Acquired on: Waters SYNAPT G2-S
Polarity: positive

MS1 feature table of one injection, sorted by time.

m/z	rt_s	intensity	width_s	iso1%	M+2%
190.944	149	1.3e4	22	-	-
232.928	149	8.6e3	22	-	-
268.921	149	8.1e3	24	-	-
199.998	149	7.0e3	21	-	-
201.044	149	6.7e3	5	-	-
208.955	149	6.4e3	22	-	-
230.890	149	5.4e3	24	-	-
165.022	149	5.2e3	4	-	-
258.938	149	4.0e3	23	-	-
250.911	149	3.8e3	28	-	-
188.918	150	7.7e3	24	-	-
300.894	150	3.6e3	17	-	-
206.996	151	1.4e4	5	24	-
151.039	151	1.4e4	5	-	-
225.007	151	1.1e4	5	-	-
243.017	151	8.4e3	5	-	-
508.239	151	6.0e3	3	-	-
234.123	151	4.1e3	4	-	-
263.996	151	3.5e3	4	-	-
426.197	152	4.5e4	3	24	-
246.007	152	3.2e4	4	16	-
162.055	152	3.0e4	4	11	-
264.017	152	1.4e4	4	-	-
317.120	152	8.5e3	8	-	-
283.109	152	7.4e3	4	-	-
328.006	152	4.8e3	6	-	-
282.028	152	4.5e3	9	-	-
202.018	152	4.4e3	4	-	-
189.044	152	4.0e3	12	-	-
300.991	152	3.8e3	7	-	-
205.028	152	3.7e3	6	-	-
333.085	152	3.6e3	8	-	-
272.092	153	1.2e4	3	-	-
153.021	153	6.8e3	6	-	-
171.033	153	5.3e3	6	-	-
206.007	153	4.2e3	4	-	-
321.151	154	1.1e4	17	20	-
250.144	154	8.4e3	6	-	-
303.141	154	4.4e3	27	-	-
249.157	155	1.3e4	26	-	-
274.059	155	9.4e3	3	-	-
254.069	155	7.8e3	7	-	-
281.080	155	6.4e3	5	-	-
121.065	155	4.1e3	7	-	-
232.133	155	3.6e3	5	-	-
251.048	156	4.3e4	4	-	-
147.056	156	2.6e4	4	-	-
348.078	156	1.0e4	3	-	-
197.128	156	8.4e3	4	-	-
120.045	156	7.6e3	5	-	-
205.043	156	6.7e3	4	-	-
173.129	156	6.3e3	6	-	-
164.017	156	5.0e3	4	-	-
142.018	157	3.3e4	4	-	-
124.007	157	2.2e4	4	-	-
160.028	157	2.0e4	4	-	-
241.104	157	6.7e3	7	-	-
285.936	157	5.8e3	6	-	-
201.985	157	4.4e3	3	-	-
232.108	157	4.3e3	6	-	-
295.165	158	1.5e4	4	-	-
316.175	158	1.0e4	10	-	-
180.066	158	8.9e3	4	-	-
282.957	158	7.8e3	5	-	-
353.147	158	7.5e3	4	-	-
281.147	158	7.1e3	5	-	-
245.069	158	7.0e3	3	-	-
323.984	158	6.8e3	5	-	-
236.023	158	5.9e3	5	-	-
192.033	158	5.6e3	5	-	-
179.064	158	4.3e3	37	-	-
284.146	159	3.2e4	3	-	-
286.122	159	2.0e4	3	-	-
282.100	159	1.6e4	6	-	-
318.122	159	1.1e4	3	-	-
288.118	159	9.2e3	3	-	-
211.064	159	7.7e3	8	-	-
225.079	159	6.0e3	3	-	-
229.075	159	5.4e3	6	-	-
123.117	159	4.7e3	3	-	-
207.069	159	4.4e3	4	-	-
384.062	159	4.0e3	4	-	-
255.101	159	4.0e3	7	-	-
380.132	159	3.9e3	7	-	-
300.968	159	3.9e3	6	-	-
292.049	160	1.6e4	4	-	-
282.979	160	9.8e3	11	-	-
137.060	160	8.2e3	4	-	-
359.100	160	6.3e3	7	-	-
338.979	160	5.1e3	9	-	-
235.048	160	5.0e3	7	-	-
155.038	160	5.0e3	15	-	-
193.017	160	5.0e3	6	-	-
173.049	160	4.5e3	12	-	-
298.952	160	4.4e3	8	-	-
382.244	161	6.1e4	5	-	-
147.044	161	4.2e4	5	-	-
199.027	161	3.6e4	9	9	-
260.023	161	2.2e4	5	-	-
181.017	161	2.1e4	9	-	-
217.038	161	1.7e4	9	-	-
119.049	161	1.6e4	5	-	-
278.033	161	1.1e4	4	-	-
203.050	161	7.2e3	8	-	-
329.193	161	6.5e3	7	-	-
591.738	161	4.7e3	6	84	-
185.039	161	4.5e3	11	-	-
266.138	161	4.3e3	6	-	-
281.099	162	4.3e4	6	-	-
257.069	162	2.7e4	4	-	-
274.059	162	1.8e4	4	-	-
362.216	162	1.5e4	5	-	-
448.052	162	1.4e4	5	-	-
136.062	162	1.1e4	6	-	-
434.062	162	1.1e4	5	-	-
351.104	162	9.9e3	5	28	-
626.312	162	9.8e3	9	38	-
388.048	162	8.4e3	7	-	-
240.055	162	5.9e3	9	-	-
124.991	162	4.6e3	5	-	-
402.173	162	3.9e3	5	-	-
344.057	162	3.7e3	4	-	-
406.740	164	4.1e4	5	50	-
200.001	164	2.7e4	5	12	-
332.634	164	1.8e4	8	40	-
188.074	164	1.6e4	5	-	-
218.012	164	1.3e4	6	-	-
362.045	164	7.3e3	4	-	-
235.027	164	6.5e3	5	-	-
297.143	164	5.9e3	13	-	-
304.123	164	5.7e3	8	35	-
460.182	164	5.4e3	6	-	-
246.007	164	3.8e3	5	-	-
357.151	165	1.9e4	4	-	-
328.958	165	1.7e4	4	-	-
56.965	165	9.5e3	9	-	-
319.135	165	7.0e3	9	-	-
226.971	165	5.6e3	5	-	-
236.091	165	4.8e3	9	-	-
190.950	166	3.3e4	5	-	-
271.165	166	2.3e4	10	-	-
208.961	166	1.7e4	7	-	-
363.031	166	1.5e4	6	-	-
429.044	166	1.5e4	7	-	-
320.907	166	1.4e4	8	-	-
426.896	166	1.2e4	5	-	-
541.596	166	1.2e4	4	93	-
146.961	166	1.0e4	7	-	-
532.889	166	8.2e3	4	-	-
272.949	166	7.9e3	8	-	-
404.921	166	7.9e3	5	-	-
320.890	166	7.4e3	4	-	-
319.042	166	7.0e3	6	-	-
298.930	166	6.3e3	8	-	-
482.899	166	6.0e3	4	-	-
164.971	166	5.9e3	5	-	-
480.903	166	5.8e3	4	-	-
296.935	166	5.6e3	8	-	-
130.948	166	5.6e3	5	-	-
402.925	166	5.3e3	4	-	-
250.983	166	5.3e3	5	-	-
148.958	166	4.7e3	5	-	-
374.912	166	4.5e3	5	-	-
553.296	166	4.5e3	4	-	-
338.901	166	4.0e3	4	-	-
210.954	166	3.8e3	7	-	-
330.953	166	3.7e3	4	-	-
310.164	167	1.8e4	3	-	-
251.139	167	9.7e3	4	-	-
313.119	167	7.9e3	5	-	-
227.059	167	7.7e3	9	-	-
376.907	167	4.8e3	6	-	-
457.109	167	4.2e3	4	-	-
142.018	167	3.9e3	4	-	-
257.059	168	1.9e4	4	-	-
285.083	168	1.5e4	4	-	-
259.039	168	1.3e4	4	-	-
484.250	168	1.1e4	5	-	-
275.070	168	7.2e3	4	-	-
307.066	168	7.0e3	4	-	-
130.065	168	6.5e3	5	-	-
190.017	168	6.4e3	4	-	-
277.049	168	6.3e3	4	-	-
157.076	168	6.1e3	3	-	-
172.007	168	6.0e3	5	-	-
175.086	168	5.5e3	4	-	-
227.139	169	2.5e4	3	-	-
210.043	169	1.9e4	4	-	-
184.064	169	1.5e4	4	-	-
228.054	169	1.2e4	3	-	-
311.091	169	9.2e3	3	-	-
513.283	169	7.0e3	4	-	-
283.095	169	6.3e3	10	-	-
311.121	169	5.6e3	9	-	-
327.086	169	5.1e3	9	-	-
148.039	169	3.7e3	5	-	-
357.151	170	3.7e4	4	-	-
610.318	170	2.7e4	5	-	-
321.129	170	2.1e4	8	17	12
374.174	170	8.7e3	5	-	-
